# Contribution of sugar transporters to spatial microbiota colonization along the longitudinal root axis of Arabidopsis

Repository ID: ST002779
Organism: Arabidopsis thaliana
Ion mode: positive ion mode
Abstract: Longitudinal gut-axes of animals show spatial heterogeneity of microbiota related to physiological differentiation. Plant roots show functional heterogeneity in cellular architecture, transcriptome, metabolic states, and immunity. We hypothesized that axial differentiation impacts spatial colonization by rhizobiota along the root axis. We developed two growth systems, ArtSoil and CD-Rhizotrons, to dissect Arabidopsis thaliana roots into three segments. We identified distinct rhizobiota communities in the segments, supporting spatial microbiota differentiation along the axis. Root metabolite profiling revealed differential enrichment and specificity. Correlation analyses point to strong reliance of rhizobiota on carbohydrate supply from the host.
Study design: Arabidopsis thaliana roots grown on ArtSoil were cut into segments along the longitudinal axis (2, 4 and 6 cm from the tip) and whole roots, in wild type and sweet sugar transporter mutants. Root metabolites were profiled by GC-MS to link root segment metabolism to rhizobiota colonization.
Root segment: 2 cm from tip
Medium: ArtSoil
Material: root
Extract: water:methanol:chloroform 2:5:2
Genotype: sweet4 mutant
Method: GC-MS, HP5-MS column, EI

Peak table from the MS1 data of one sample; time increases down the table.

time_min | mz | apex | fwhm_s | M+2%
16.91 | 108.1 | 1.1e4 | 2 | -
16.91 | 93.1 | 1.1e4 | 2 | -
16.91 | 91.0 | 8.4e3 | 2 | -
16.91 | 107.0 | 8.1e3 | 2 | -
16.91 | 94.1 | 7.1e3 | 2 | -
16.91 | 121.1 | 7.0e3 | 2 | -
16.91 | 135.1 | 6.8e3 | 2 | -
16.91 | 122.1 | 5.1e3 | 1 | -
16.91 | 136.1 | 4.2e3 | 2 | -
16.91 | 173.1 | 3.4e3 | 2 | -
16.91 | 116.0 | 2.9e3 | 6 | -
16.91 | 106.0 | 2.8e3 | 4 | -
16.91 | 143.0 | 2.3e3 | 8 | -
16.91 | 171.0 | 2.2e3 | 4 | -
16.91 | 159.1 | 2.2e3 | 2 | -
16.91 | 92.0 | 2.1e3 | 2 | -
16.91 | 164.0 | 2.0e3 | 2 | -
16.91 | 177.0 | 1.9e3 | 2 | -
16.91 | 120.0 | 1.9e3 | 2 | -
16.91 | 175.0 | 1.8e3 | 3 | -
16.91 | 350.2 | 1.6e3 | 2 | -
16.91 | 162.1 | 1.4e3 | 2 | -
16.91 | 241.0 | 1.3e3 | 2 | -
16.92 | 335.2 | 7.1e3 | 2 | -
16.92 | 145.0 | 6.8e3 | 4 | -
16.92 | 105.0 | 5.8e3 | 2 | -
16.92 | 109.1 | 5.2e3 | 2 | -
16.92 | 163.1 | 3.7e3 | 2 | -
16.92 | 65.0 | 1.6e3 | 2 | -
16.92 | 227.1 | 1.4e3 | 3 | -
16.92 | 357.1 | 1.6e3 | 2 | -
16.93 | 199.1 | 2.5e3 | 6 | -
16.93 | 222.2 | 2.2e3 | 2 | -
16.93 | 185.0 | 2.2e3 | 6 | -
16.93 | 339.3 | 1.1e4 | 2 | -
16.96 | 262.1 | 4.6e3 | 2 | -
16.96 | 337.2 | 2.9e3 | 2 | -
16.96 | 89.0 | 2.3e3 | 6 | -
16.96 | 277.1 | 2.1e3 | 2 | -
16.96 | 114.0 | 2.0e3 | 2 | -
16.96 | 202.0 | 1.9e3 | 2 | -
16.96 | 172.0 | 1.9e3 | 2 | -
16.96 | 263.1 | 1.6e3 | 2 | -
16.96 | 170.0 | 1.3e3 | 2 | -
16.96 | 217.1 | 1.2e4 | 2 | -
16.96 | 189.0 | 4.8e3 | 2 | -
16.96 | 394.2 | 3.9e3 | 2 | -
16.96 | 305.1 | 3.5e3 | 2 | -
16.96 | 221.1 | 2.4e3 | 2 | -
16.96 | 231.0 | 1.4e3 | 2 | -
16.96 | 190.0 | 1.4e3 | 2 | -
16.97 | 364.1 | 4.2e3 | 2 | -
16.97 | 218.0 | 3.2e3 | 2 | -
16.97 | 393.2 | 3.0e3 | 2 | -
16.97 | 365.1 | 2.5e3 | 2 | -
16.97 | 395.1 | 2.0e3 | 2 | -
16.97 | 306.1 | 2.0e3 | 2 | -
16.97 | 219.0 | 1.9e3 | 2 | -
16.99 | 357.2 | 8.5e3 | 2 | 15
16.99 | 372.1 | 1.4e3 | 2 | -
17.05 | 99.1 | 1.2e4 | 2 | -
17.05 | 215.1 | 1.2e4 | 1 | -
17.05 | 112.1 | 9.9e3 | 2 | -
17.05 | 135.1 | 8.9e3 | 2 | -
17.05 | 173.1 | 7.6e3 | 2 | -
17.05 | 107.0 | 7.3e3 | 2 | -
17.05 | 199.1 | 7.3e3 | 2 | -
17.05 | 121.1 | 6.8e3 | 2 | -
17.05 | 229.1 | 6.6e3 | 2 | -
17.05 | 101.0 | 6.6e3 | 2 | -
17.05 | 125.0 | 6.5e3 | 2 | -
17.05 | 115.0 | 6.5e3 | 2 | -
17.05 | 154.1 | 6.5e3 | 2 | -
17.05 | 82.1 | 6.1e3 | 2 | -
17.05 | 174.1 | 6.1e3 | 2 | -
17.05 | 68.1 | 6.1e3 | 2 | -
17.05 | 213.1 | 5.4e3 | 2 | -
17.05 | 123.1 | 5.3e3 | 2 | -
17.05 | 91.0 | 4.6e3 | 2 | -
17.05 | 86.0 | 4.4e3 | 2 | -
17.05 | 339.3 | 4.2e3 | 2 | -
17.05 | 110.1 | 4.0e3 | 2 | -
17.05 | 210.2 | 3.6e3 | 2 | -
17.05 | 168.1 | 3.5e3 | 2 | -
17.05 | 140.1 | 3.5e3 | 1 | -
17.05 | 113.0 | 3.2e3 | 2 | -
17.05 | 189.0 | 3.0e3 | 2 | -
17.05 | 167.1 | 2.7e3 | 2 | -
17.05 | 90.0 | 2.5e3 | 2 | -
17.05 | 163.0 | 2.3e3 | 2 | -
17.05 | 137.0 | 2.1e3 | 2 | -
17.05 | 94.0 | 1.8e3 | 2 | -
17.05 | 175.0 | 1.8e3 | 2 | -
17.05 | 247.1 | 1.6e3 | 1 | -
17.05 | 214.1 | 1.4e3 | 1 | -
17.05 | 241.1 | 1.1e4 | 2 | -
17.05 | 70.1 | 1.0e4 | 2 | -
17.05 | 188.1 | 9.9e3 | 2 | -
17.05 | 327.2 | 9.6e3 | 2 | -
17.05 | 93.0 | 7.9e3 | 2 | -
17.05 | 157.1 | 7.0e3 | 2 | -
17.05 | 96.0 | 6.8e3 | 2 | -
17.05 | 311.2 | 6.8e3 | 1 | -
17.05 | 285.2 | 6.4e3 | 2 | -
17.05 | 223.2 | 6.1e3 | 1 | -
17.05 | 355.3 | 6.1e3 | 2 | -
17.05 | 283.2 | 5.3e3 | 2 | -
17.05 | 269.2 | 5.0e3 | 2 | -
17.05 | 87.0 | 4.9e3 | 2 | -
17.05 | 113.1 | 4.3e3 | 1 | -
17.05 | 139.1 | 3.5e3 | 2 | -
17.05 | 153.1 | 2.7e3 | 2 | -
17.05 | 88.0 | 2.1e3 | 2 | -
17.05 | 237.1 | 2.1e3 | 2 | -
17.05 | 266.2 | 2.1e3 | 2 | -
17.05 | 124.1 | 2.0e3 | 2 | -
17.05 | 325.2 | 1.9e3 | 1 | -
17.05 | 224.2 | 1.8e3 | 2 | -
17.05 | 114.0 | 1.8e3 | 1 | -
17.05 | 267.2 | 1.8e3 | 1 | -
17.05 | 136.0 | 1.7e3 | 2 | -
17.05 | 265.1 | 1.4e3 | 2 | -
17.05 | 233.0 | 1.4e3 | 2 | -
17.06 | 200.1 | 2.0e3 | 2 | -
17.07 | 291.1 | 2.8e3 | 2 | -
17.09 | 319.1 | 2.7e3 | 2 | 12
17.09 | 331.1 | 1.9e3 | 4 | -
17.09 | 190.0 | 1.8e3 | 4 | -
17.09 | 280.1 | 1.7e3 | 2 | -
17.09 | 292.1 | 1.6e3 | 3 | -
17.09 | 255.1 | 9.4e3 | 2 | -
17.09 | 217.1 | 9.0e3 | 5 | -
17.09 | 369.1 | 6.7e3 | 2 | -
17.09 | 305.1 | 5.4e3 | 2 | -
17.09 | 407.1 | 3.6e3 | 2 | 30
17.09 | 394.1 | 3.3e3 | 2 | -
17.09 | 373.1 | 3.3e3 | 2 | -
17.09 | 169.0 | 3.3e3 | 3 | -
17.09 | 387.1 | 3.1e3 | 2 | -
17.09 | 589.2 | 2.6e3 | 2 | -
17.09 | 389.1 | 2.2e3 | 2 | -
17.09 | 332.1 | 1.9e3 | 2 | -
17.09 | 240.0 | 1.7e3 | 3 | -
17.09 | 388.1 | 1.5e3 | 1 | -
17.09 | 381.1 | 1.4e3 | 2 | -
17.09 | 422.1 | 8.4e3 | 2 | 21
17.09 | 204.1 | 7.6e3 | 3 | -
17.09 | 587.3 | 6.2e3 | 2 | -
17.09 | 270.1 | 5.7e3 | 2 | -
17.09 | 301.1 | 5.5e3 | 3 | -
17.09 | 239.0 | 5.5e3 | 2 | -
17.09 | 318.1 | 5.4e3 | 2 | -
17.09 | 225.0 | 3.9e3 | 3 | -
17.09 | 181.0 | 3.3e3 | 2 | -
17.09 | 433.2 | 2.8e3 | 2 | -
17.09 | 245.1 | 2.8e3 | 3 | -
17.09 | 497.1 | 2.6e3 | 2 | 28
17.09 | 306.1 | 2.4e3 | 2 | -
17.09 | 383.1 | 2.4e3 | 2 | 18
17.09 | 231.0 | 1.9e3 | 3 | -
17.09 | 371.0 | 1.9e3 | 2 | -
17.09 | 367.1 | 1.8e3 | 2 | -
17.09 | 151.0 | 1.8e3 | 5 | -
17.09 | 395.1 | 1.7e3 | 2 | -
17.09 | 434.2 | 1.5e3 | 2 | -
17.10 | 398.1 | 7.7e3 | 2 | 19
17.10 | 345.1 | 4.7e3 | 2 | -
17.10 | 370.1 | 4.0e3 | 2 | -
17.10 | 308.0 | 2.9e3 | 2 | -
17.10 | 432.2 | 2.4e3 | 2 | -
17.10 | 254.0 | 1.6e3 | 4 | -
17.10 | 206.0 | 1.4e3 | 4 | -
17.10 | 230.1 | 5.7e3 | 3 | -
17.10 | 205.0 | 2.2e3 | 5 | -
17.11 | 116.0 | 4.5e3 | 2 | -
17.11 | 102.0 | 3.5e3 | 2 | -
17.11 | 253.0 | 3.5e3 | 3 | -
17.12 | 100.1 | 1.1e4 | 2 | -
17.12 | 300.1 | 1.0e4 | 3 | -
17.12 | 115.0 | 8.5e3 | 2 | -
17.12 | 324.1 | 6.3e3 | 1 | -
17.12 | 259.1 | 6.2e3 | 2 | -
17.12 | 216.1 | 5.9e3 | 2 | -
17.12 | 184.0 | 5.2e3 | 2 | -
17.12 | 154.0 | 5.2e3 | 2 | -
17.12 | 114.1 | 4.0e3 | 2 | -
17.12 | 139.0 | 3.9e3 | 2 | -
17.12 | 188.0 | 3.9e3 | 2 | -
17.12 | 141.0 | 3.2e3 | 2 | -
17.12 | 142.0 | 3.1e3 | 4 | -
17.12 | 185.0 | 2.6e3 | 2 | -
17.12 | 258.1 | 2.6e3 | 2 | -
17.12 | 182.0 | 2.6e3 | 2 | -
17.12 | 219.1 | 2.4e3 | 3 | -
17.12 | 252.1 | 2.4e3 | 2 | -
17.12 | 195.0 | 2.3e3 | 3 | -
17.12 | 112.0 | 2.1e3 | 2 | -
17.12 | 144.0 | 2.0e3 | 2 | -
17.12 | 275.1 | 1.9e3 | 2 | -
17.12 | 276.1 | 1.3e3 | 2 | -
17.12 | 218.1 | 7.3e3 | 2 | -
17.12 | 155.1 | 7.1e3 | 2 | -
17.12 | 244.1 | 6.9e3 | 3 | -
17.12 | 210.1 | 6.5e3 | 2 | -
17.12 | 297.1 | 6.2e3 | 1 | -
17.12 | 516.3 | 5.9e3 | 2 | 25
17.12 | 274.1 | 5.5e3 | 2 | -
17.12 | 488.3 | 4.4e3 | 1 | 21
17.12 | 426.2 | 4.0e3 | 2 | -
17.12 | 346.1 | 3.8e3 | 2 | -
17.12 | 531.3 | 2.6e3 | 1 | 27
17.12 | 140.0 | 2.6e3 | 2 | -
17.12 | 232.1 | 2.6e3 | 2 | -
17.12 | 197.0 | 2.5e3 | 3 | -
17.12 | 172.0 | 2.5e3 | 2 | -
17.12 | 179.0 | 2.5e3 | 2 | -
17.12 | 260.1 | 2.1e3 | 1 | -
17.12 | 174.0 | 2.0e3 | 2 | -
17.12 | 167.0 | 2.0e3 | 2 | -
17.12 | 427.1 | 1.9e3 | 1 | -
17.12 | 170.0 | 1.9e3 | 3 | -
17.12 | 226.0 | 1.8e3 | 4 | -
17.12 | 302.0 | 1.4e3 | 3 | -
17.12 | 347.1 | 2.0e3 | 2 | -
17.12 | 532.2 | 1.7e3 | 1 | -
17.19 | 245.0 | 1.9e3 | 2 | -
17.19 | 172.0 | 8.7e3 | 2 | -
17.19 | 393.2 | 3.7e3 | 2 | -
17.19 | 365.2 | 2.9e3 | 2 | -
17.19 | 89.0 | 2.8e3 | 2 | -
17.19 | 395.2 | 2.5e3 | 2 | -
17.19 | 231.0 | 2.1e3 | 2 | -
17.19 | 366.1 | 1.3e3 | 2 | -
17.19 | 174.0 | 1.3e3 | 2 | -
17.19 | 335.1 | 6.1e3 | 2 | -
17.19 | 305.1 | 3.9e3 | 2 | -
17.19 | 173.1 | 3.2e3 | 2 | -
17.19 | 235.1 | 3.1e3 | 2 | -
17.19 | 230.1 | 3.0e3 | 2 | -
17.19 | 221.0 | 2.9e3 | 2 | -
17.19 | 336.1 | 2.4e3 | 2 | -
17.19 | 277.1 | 2.3e3 | 2 | -
17.19 | 262.1 | 2.2e3 | 2 | -
17.19 | 190.0 | 1.5e3 | 2 | -
17.19 | 396.1 | 1.4e3 | 2 | -
17.20 | 394.2 | 5.3e3 | 2 | -
17.20 | 189.0 | 4.4e3 | 2 | -
17.20 | 364.2 | 3.4e3 | 2 | -
17.20 | 306.1 | 2.3e3 | 2 | -
17.20 | 177.0 | 2.1e3 | 2 | -
17.20 | 202.0 | 1.8e3 | 2 | -
17.20 | 114.0 | 1.3e3 | 3 | -
17.28 | 432.0 | 1.6e3 | 2 | 16
17.29 | 281.0 | 1.2e4 | 2 | 22
17.29 | 341.0 | 4.3e3 | 2 | -
17.29 | 222.0 | 3.8e3 | 2 | -
17.29 | 295.1 | 3.8e3 | 2 | 22
17.29 | 415.0 | 2.2e3 | 2 | -
17.29 | 401.0 | 2.0e3 | 2 | -
17.29 | 342.0 | 2.0e3 | 2 | -
17.29 | 264.9 | 1.7e3 | 2 | -
17.29 | 326.9 | 1.7e3 | 2 | -
17.29 | 325.0 | 1.4e3 | 2 | -
17.29 | 369.1 | 1.4e3 | 2 | -
17.29 | 343.0 | 1.3e3 | 2 | -
17.29 | 266.9 | 2.5e3 | 2 | -
17.29 | 223.0 | 2.1e3 | 2 | -
17.29 | 145.0 | 1.6e3 | 3 | -
17.29 | 503.1 | 1.5e3 | 2 | -
17.31 | 144.0 | 2.9e3 | 2 | -
17.31 | 156.0 | 2.1e3 | 3 | -
17.31 | 174.0 | 1.9e3 | 2 | -
17.31 | 116.0 | 2.2e3 | 2 | -
17.32 | 123.0 | 1.8e3 | 2 | -
17.32 | 284.2 | 6.5e3 | 2 | -
17.32 | 70.1 | 3.5e3 | 2 | -
17.32 | 152.1 | 3.3e3 | 2 | -
17.33 | 240.1 | 1.5e3 | 2 | -
17.37 | 331.1 | 2.1e3 | 2 | -
17.37 | 361.2 | 2.6e3 | 2 | 25
17.38 | 189.0 | 1.3e3 | 4 | -
17.39 | 116.0 | 3.8e3 | 2 | -
17.39 | 161.0 | 2.0e3 | 2 | -
17.39 | 117.0 | 8.9e3 | 2 | -
17.57 | 85.0 | 2.1e3 | 6 | -
17.57 | 98.0 | 2.4e3 | 2 | -
17.61 | 206.0 | 1.3e3 | 3 | -
17.61 | 290.1 | 7.3e3 | 3 | 15
17.61 | 165.1 | 3.4e3 | 2 | -
17.61 | 319.1 | 3.0e3 | 3 | -
17.61 | 128.0 | 1.6e3 | 3 | -
17.62 | 156.0 | 1.9e3 | 3 | -
17.62 | 342.1 | 2.4e3 | 2 | 18
17.62 | 253.0 | 2.3e3 | 3 | -
17.62 | 205.0 | 3.0e3 | 3 | -
17.68 | 159.0 | 1.3e3 | 2 | -
17.69 | 295.0 | 1.5e3 | 2 | -
17.69 | 221.0 | 3.6e3 | 2 | -
17.69 | 204.0 | 3.4e3 | 3 | -
17.72 | 245.0 | 1.4e3 | 2 | -
17.72 | 319.1 | 1.3e3 | 3 | -
17.77 | 203.0 | 2.1e3 | 2 | -
17.80 | 204.1 | 4.9e3 | 3 | -
17.82 | 315.1 | 1.2e4 | 2 | 15
17.82 | 218.1 | 3.2e3 | 3 | -
17.82 | 217.1 | 1.0e4 | 3 | -
17.82 | 357.1 | 3.0e3 | 2 | -
17.82 | 459.2 | 1.9e3 | 1 | 30
17.83 | 299.1 | 1.1e4 | 2 | 15
17.83 | 129.0 | 3.9e3 | 3 | -
17.83 | 160.0 | 2.3e3 | 2 | -
17.83 | 314.0 | 1.4e3 | 2 | -
17.83 | 387.1 | 8.1e3 | 2 | 21
17.83 | 247.1 | 3.5e3 | 2 | -
17.83 | 157.0 | 2.2e3 | 2 | -
17.83 | 161.0 | 1.3e3 | 2 | -
17.84 | 331.1 | 1.6e3 | 3 | -
17.91 | 186.0 | 2.0e3 | 2 | -
17.91 | 244.0 | 1.4e3 | 2 | -
17.91 | 217.1 | 1.2e4 | 2 | 13
17.91 | 247.1 | 1.0e4 | 2 | 13
17.91 | 315.1 | 8.6e3 | 2 | 19
17.91 | 160.0 | 8.3e3 | 2 | -
17.91 | 204.1 | 4.1e3 | 2 | -
17.91 | 161.0 | 3.7e3 | 2 | -
17.91 | 101.0 | 3.2e3 | 3 | -
17.91 | 471.2 | 3.0e3 | 2 | 27
17.91 | 89.0 | 2.5e3 | 3 | -
17.91 | 205.1 | 2.2e3 | 2 | -
17.91 | 231.0 | 1.9e3 | 2 | -
17.91 | 142.9 | 1.9e3 | 2 | -
17.91 | 286.0 | 1.4e3 | 1 | -
17.91 | 228.0 | 1.3e3 | 2 | -
17.91 | 357.1 | 7.8e3 | 2 | 18
17.91 | 129.0 | 7.6e3 | 2 | -
17.91 | 191.0 | 5.2e3 | 3 | -
17.91 | 157.0 | 4.6e3 | 2 | -
17.91 | 331.1 | 3.7e3 | 2 | 21
17.91 | 116.0 | 3.2e3 | 2 | -
17.91 | 189.0 | 2.2e3 | 2 | -
17.91 | 193.0 | 2.1e3 | 3 | -
17.91 | 211.0 | 1.9e3 | 2 | -
17.91 | 224.9 | 1.6e3 | 2 | -
17.91 | 305.0 | 1.4e3 | 2 | -
17.91 | 407.1 | 1.4e3 | 2 | -
17.91 | 192.0 | 1.3e3 | 2 | -
17.92 | 314.1 | 4.0e3 | 2 | -
17.92 | 203.0 | 2.6e3 | 2 | -
17.92 | 283.0 | 2.0e3 | 3 | -
17.92 | 230.0 | 1.9e3 | 2 | -
17.92 | 158.0 | 1.4e3 | 3 | -
18.01 | 83.0 | 1.5e3 | 3 | -
18.01 | 285.2 | 2.3e3 | 1 | -
18.01 | 267.1 | 1.8e3 | 2 | -
18.01 | 288.0 | 1.5e3 | 1 | -
18.02 | 417.2 | 2.7e3 | 1 | 17
18.02 | 245.0 | 2.4e3 | 2 | -
18.02 | 205.1 | 2.3e3 | 3 | -
18.04 | 247.1 | 2.2e3 | 2 | -
18.05 | 299.1 | 6.5e3 | 2 | 13
18.05 | 387.1 | 4.9e3 | 2 | 27
18.05 | 315.1 | 2.7e3 | 3 | -
18.05 | 357.1 | 2.0e3 | 2 | -
18.09 | 66.9 | 2.0e3 | 65 | -
18.17 | 292.1 | 2.9e3 | 2 | 15
18.17 | 375.1 | 1.9e3 | 1 | -
18.17 | 204.1 | 7.6e3 | 2 | -
18.17 | 219.0 | 2.5e3 | 2 | -
18.18 | 305.1 | 2.6e3 | 2 | -
18.18 | 342.2 | 1.5e3 | 2 | -
18.20 | 239.2 | 5.6e3 | 2 | 7
18.20 | 119.0 | 1.3e3 | 1 | -
18.23 | 325.0 | 2.3e3 | 2 | -
18.23 | 145.0 | 1.4e3 | 4 | -
18.23 | 279.0 | 1.4e3 | 2 | -
18.23 | 503.2 | 8.2e3 | 2 | -
18.23 | 295.1 | 6.4e3 | 2 | 18
18.23 | 341.0 | 5.8e3 | 2 | 24
18.23 | 267.0 | 3.6e3 | 2 | -
18.23 | 369.1 | 2.8e3 | 2 | 26
18.23 | 505.1 | 2.7e3 | 2 | 23
18.23 | 415.0 | 2.6e3 | 2 | -
18.23 | 401.0 | 2.4e3 | 2 | -
18.23 | 433.2 | 2.3e3 | 2 | 26
18.23 | 189.0 | 1.8e3 | 4 | -
18.23 | 264.9 | 1.8e3 | 2 | -
18.24 | 431.1 | 5.0e3 | 2 | -
18.24 | 326.9 | 2.4e3 | 2 | -
18.24 | 460.8 | 1.3e3 | 1 | -
18.24 | 103.0 | 6.6e3 | 3 | -
18.24 | 319.1 | 3.4e3 | 2 | -
18.24 | 191.0 | 1.1e4 | 2 | -
18.24 | 307.1 | 4.0e3 | 2 | 17
18.24 | 218.1 | 3.2e3 | 5 | -
18.24 | 305.1 | 2.7e3 | 2 | -
18.24 | 206.0 | 1.7e3 | 3 | -
18.24 | 320.1 | 1.3e3 | 2 | -
18.25 | 217.1 | 1.2e4 | 3 | -
18.25 | 331.1 | 6.7e3 | 2 | 20
18.25 | 205.1 | 6.2e3 | 2 | -
